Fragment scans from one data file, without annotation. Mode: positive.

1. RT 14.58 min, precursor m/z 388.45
207.91 100
369.20 100
371.16 99
370.12 71
270.11 67
117.90 31
226.99 27
327.80 25
345.10 22
344.06 18
271.25 16
343.12 13
273.13 13
372.28 13

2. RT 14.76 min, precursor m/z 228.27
210.06 100
211.04 74
200.99 39
209.06 39
168.96 16
151.99 12
173.91 8
167.95 8
97.89 5
83.90 4
212.03 4
156.91 3
183.10 3

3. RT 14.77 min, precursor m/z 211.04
183.09 100
192.96 92
182.05 51
168.93 42
192.01 39
194.10 30
69.89 26
165.98 24
166.94 10
155.08 9
164.95 8
85.88 7
129.96 7
186.94 6

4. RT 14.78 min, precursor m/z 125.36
84.84 100
107.89 98
106.99 23
108.87 19
83.90 16
112.91 11
80.93 11
105.92 8
70.05 6
98.05 5
103.81 4
104.65 3
96.88 3

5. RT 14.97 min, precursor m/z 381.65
363.10 100
362.08 75
364.18 40
336.01 27
282.98 24
190.96 22
267.00 21
292.29 21
253.24 21
290.15 19
337.15 18
365.11 16
321.11 16
338.14 15

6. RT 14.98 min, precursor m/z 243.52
225.07 100
226.03 33
228.91 15
215.04 15
167.91 13
198.04 10
227.04 8
210.00 7
152.92 6
129.11 5
215.98 5
224.11 5
182.86 4
197.08 4

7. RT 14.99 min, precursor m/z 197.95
169.02 100
180.05 22
152.07 19
69.87 10
140.99 9
170.11 9
179.00 7
71.99 6
180.99 6
181.97 4
154.97 3
154.03 3

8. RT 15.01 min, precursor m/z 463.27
403.06 100
348.14 77
445.11 73
446.09 69
349.17 32
444.08 32
343.19 25
373.00 25
366.14 25
447.23 21
367.19 16
359.08 14
420.06 14
419.06 14

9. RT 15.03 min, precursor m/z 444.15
427.22 100
384.98 54
426.13 49
347.19 44
401.03 35
348.12 26
249.08 22
402.31 22
346.06 17
386.94 13
400.28 10
330.29 10
352.11 9
390.27 9

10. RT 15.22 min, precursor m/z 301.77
294.51 100
171.93 76
283.05 34
293.67 20
151.87 15
284.09 11
258.05 11
287.09 9
280.95 7
256.15 7
286.06 5
172.89 4
279.09 4
270.94 4

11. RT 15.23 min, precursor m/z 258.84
242.97 100
210.00 62
240.02 37
241.08 28
198.03 18
243.98 16
221.97 12
128.93 9
211.01 8
181.99 8
231.00 7
214.02 6
215.03 5
199.01 5

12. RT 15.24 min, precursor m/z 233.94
165.94 100
207.00 64
162.01 54
109.91 40
217.03 17
189.99 16
137.90 11
69.85 7
191.05 4
218.06 4
215.05 4
103.99 4

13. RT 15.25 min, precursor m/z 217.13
148.90 100
136.99 51
188.93 23
190.11 22
199.98 19
199.02 15
170.00 14
123.04 12
174.13 7
147.93 6
121.04 6
118.97 6
68.94 6
172.15 6

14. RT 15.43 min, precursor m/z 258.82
242.98 100
210.04 61
240.09 35
241.06 28
198.00 22
243.96 14
222.09 10
211.02 10
214.08 8
140.99 8
139.91 8
129.06 8
182.03 7
231.04 7

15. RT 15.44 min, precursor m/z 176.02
156.98 100
159.00 81
157.94 77
59.89 36
129.96 32
116.00 30
154.86 24
166.51 22
129.00 18
165.90 14
163.36 13
83.92 9
111.90 7
146.85 5

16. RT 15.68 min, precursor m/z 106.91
94.42 100
91.79 71
59.83 70
103.39 63
97.00 44
97.81 35
87.85 27
107.02 25
88.80 23
93.42 15
80.05 14
100.77 13
92.31 12
77.91 6

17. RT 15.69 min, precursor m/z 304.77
295.11 100
245.04 39
287.20 38
262.10 37
295.77 34
175.99 19
286.08 12
288.13 11
276.02 10
258.98 10
258.02 10
257.06 9
263.08 8
294.55 8

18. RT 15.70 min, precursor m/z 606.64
587.09 100
588.05 56
330.01 33
589.06 23
348.01 17
355.07 10
560.10 9
331.04 8
572.07 6
590.07 5
557.01 5
561.16 4
332.05 4
349.01 4

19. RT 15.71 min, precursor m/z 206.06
187.97 100
186.99 50
75.87 16
188.99 8
146.86 3

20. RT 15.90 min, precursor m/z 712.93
667.25 100
694.36 61
693.26 57
696.19 35
668.25 31
695.22 25
669.32 20
652.17 13
508.99 11
393.07 11
544.19 10
566.03 10
532.20 10
670.26 9

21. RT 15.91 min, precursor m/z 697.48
679.16 100
678.16 95
652.29 72
680.21 47
376.97 33
653.24 33
550.20 24
622.04 22
528.15 20
636.06 19
549.06 19
375.09 18
654.14 16
568.07 16

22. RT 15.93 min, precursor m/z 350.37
332.06 100
254.03 73
289.98 53
230.00 40
333.07 36
331.10 34
306.12 24
313.94 14
334.18 12
236.14 12
260.02 12
305.19 11
208.00 11
235.01 11

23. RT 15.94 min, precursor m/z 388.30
270.10 100
369.20 74
370.19 61
207.86 57
371.23 55
117.95 49
343.05 40
344.03 39
372.08 27
227.01 25
272.07 25
345.07 25
327.86 25
274.11 23

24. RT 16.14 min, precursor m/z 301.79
294.44 100
171.94 59
282.97 28
258.10 11
276.02 9
293.54 8
151.91 8
287.00 8
284.05 8
280.91 7
286.17 6
256.13 5
279.04 4
169.83 4

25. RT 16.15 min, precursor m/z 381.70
363.10 100
364.19 83
362.21 59
266.95 57
285.07 41
266.03 37
283.06 37
321.05 32
191.03 28
291.00 26
263.13 24
371.78 20
338.14 19
251.12 19

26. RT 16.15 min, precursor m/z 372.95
255.13 100
191.97 79
355.16 57
254.11 38
328.96 33
256.20 32
117.96 32
210.99 30
354.07 28
193.10 26
328.10 21
344.79 17
343.19 14
356.29 14

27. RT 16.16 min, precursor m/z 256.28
238.01 100
195.03 87
196.06 86
196.95 32
239.14 26
194.03 18
213.25 4
130.05 3

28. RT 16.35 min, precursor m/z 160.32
112.92 100
114.87 72
83.87 23
113.95 21
116.91 19
102.98 15
130.00 14
132.91 14
100.93 10
115.97 9
143.92 9
143.01 8
118.06 8
111.98 8

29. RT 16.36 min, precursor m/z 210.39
181.07 100
191.97 84
193.02 74
165.94 43
169.01 35
183.00 33
182.00 30
163.94 22
124.90 15
194.05 15
69.81 14
167.07 13
83.95 12
190.97 12

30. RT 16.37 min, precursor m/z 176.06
157.00 100
157.93 73
59.82 38
129.96 37
158.88 35
115.94 29
83.87 26
128.96 13
111.89 6
165.88 5
131.93 5
166.54 4
130.98 4
147.01 4

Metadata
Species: Streptomyces roseosporus
Instrument: LTQ FT
Treatment: untreated control
Material: colony on agar
Time: day 3
Medium: agar medium
Method: nanoDESI-MS, LTQ FT
Extract: polar
Project: Streptomyces roseosporus vs. bacterial signaling metabolite
Accession: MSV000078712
